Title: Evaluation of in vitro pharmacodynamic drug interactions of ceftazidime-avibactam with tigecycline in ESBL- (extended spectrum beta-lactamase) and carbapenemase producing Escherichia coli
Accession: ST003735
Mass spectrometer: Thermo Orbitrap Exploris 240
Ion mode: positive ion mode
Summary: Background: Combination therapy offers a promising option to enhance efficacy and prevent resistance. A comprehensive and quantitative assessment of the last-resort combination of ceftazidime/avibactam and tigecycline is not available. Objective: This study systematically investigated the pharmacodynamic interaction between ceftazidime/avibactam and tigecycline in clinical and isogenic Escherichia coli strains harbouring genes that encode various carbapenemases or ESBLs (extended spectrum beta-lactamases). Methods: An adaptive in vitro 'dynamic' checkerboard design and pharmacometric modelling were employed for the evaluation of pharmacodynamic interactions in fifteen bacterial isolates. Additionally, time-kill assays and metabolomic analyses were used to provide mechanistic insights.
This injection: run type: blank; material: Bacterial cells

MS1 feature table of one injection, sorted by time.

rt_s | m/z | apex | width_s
1142 | 76.0392 | 5.1e5 | 13
1142 | 370.2333 | 5.1e4 | 36
1142 | 759.5678 | 3.3e4 | 13
1143 | 148.0774 | 7.1e4 | 29
1143 | 200.1644 | 3.3e4 | 19
1143 | 125.1071 | 3.3e4 | 40
1144 | 106.0497 | 6.7e5 | 9
1144 | 132.1049 | 5.4e4 | 10
1144 | 154.0974 | 3.4e4 | 11
1144 | 129.0738 | 3.2e4 | 36
1145 | 195.1127 | 3.0e5 | 116
1145 | 61.0105 | 3.6e4 | 42
1146 | 60.0443 | 6.2e5 | 23
1146 | 344.2276 | 3.9e4 | 61
1147 | 166.0813 | 3.4e4 | 7
1147 | 388.2539 | 3.3e4 | 54
1147 | 95.0603 | 3.3e4 | 43
1148 | 72.0807 | 1.8e6 | 15
1148 | 104.0705 | 9.2e5 | 4
1148 | 116.0539 | 5.0e4 | 18
1149 | 103.0582 | 3.2e4 | 20
1150 | 60.0443 | 7.4e5 | 6
1150 | 68.0494 | 3.4e4 | 33
1153 | 104.0705 | 9.3e5 | 13
1154 | 98.0599 | 2.1e5 | 460
1155 | 212.1029 | 4.5e4 | 52
1156 | 263.1423 | 3.4e4 | 7
1156 | 134.0709 | 3.4e4 | 7
1157 | 228.4184 | 6.3e4 | 18
1157 | 720.8729 | 5.0e4 | 5
1157 | 175.0864 | 3.4e4 | 17
1158 | 132.0984 | 5.3e4 | 15
1159 | 106.0498 | 7.1e5 | 20
1159 | 273.1268 | 4.0e4 | 31
1160 | 117.0738 | 9.3e5 | 18
1160 | 134.0708 | 3.5e4 | 6
1161 | 319.2840 | 3.8e4 | 98
1161 | 152.0817 | 3.7e4 | 19
1161 | 559.5165 | 3.7e4 | 68
1161 | 166.0814 | 3.6e4 | 5
1163 | 60.0443 | 7.3e5 | 12
1164 | 239.1137 | 3.9e4 | 20
1164 | 227.1753 | 3.5e4 | 96
1164 | 525.8541 | 3.4e4 | 12
1165 | 130.0497 | 8.1e5 | 50
1165 | 182.1174 | 4.3e4 | 44
1165 | 200.1644 | 3.6e4 | 35
1166 | 168.0766 | 4.0e4 | 37
1167 | 261.1268 | 3.5e4 | 30
1167 | 112.1120 | 3.3e4 | 27
1168 | 130.0497 | 8.8e5 | 4
1168 | 292.1371 | 3.2e4 | 22
1169 | 60.0443 | 7.4e5 | 5
1169 | 116.0720 | 3.7e5 | 5
1169 | 122.0827 | 2.1e5 | 5
1170 | 84.0443 | 2.0e5 | 197
1170 | 100.0504 | 3.5e4 | 15
1170 | 139.1228 | 3.3e4 | 16
1170 | 72.0806 | 1.8e6 | 27
1170 | 76.0393 | 4.4e5 | 6
1170 | 273.1269 | 3.3e4 | 11
1172 | 157.1334 | 3.8e4 | 18
1172 | 243.0796 | 3.2e4 | 7
1173 | 175.0865 | 3.6e4 | 5
1174 | 121.0646 | 7.2e4 | 34
1176 | 104.0705 | 8.9e5 | 5
1176 | 74.0963 | 3.9e5 | 70
1176 | 161.0919 | 3.7e4 | 23
1176 | 600.4676 | 3.6e4 | 19
1177 | 74.0599 | 6.9e5 | 14
1177 | 98.0599 | 2.0e5 | 19
1177 | 129.0738 | 4.4e4 | 26
1177 | 408.3681 | 3.9e4 | 88
1177 | 114.1276 | 3.4e4 | 6
1178 | 132.0984 | 5.3e4 | 11
1179 | 60.0443 | 8.2e5 | 10
1179 | 159.1127 | 1.9e5 | 96
1181 | 454.3275 | 3.4e4 | 26
1183 | 106.0497 | 6.8e5 | 11
1183 | 236.1392 | 3.2e4 | 10
1184 | 60.0443 | 8.4e5 | 3
1184 | 117.0766 | 4.4e4 | 19
1185 | 262.1265 | 3.2e4 | 44
1186 | 104.0705 | 8.7e5 | 4
1186 | 74.0599 | 6.4e5 | 5
1187 | 540.4463 | 3.5e4 | 39
1188 | 72.0807 | 1.7e6 | 6
1188 | 292.1653 | 3.7e4 | 6
1189 | 130.0497 | 9.1e5 | 21
1191 | 122.0826 | 1.8e5 | 5
1191 | 90.0547 | 4.3e4 | 11
1193 | 72.0806 | 1.7e6 | 3
1194 | 104.0705 | 9.3e5 | 7
1195 | 72.0807 | 1.7e6 | 4
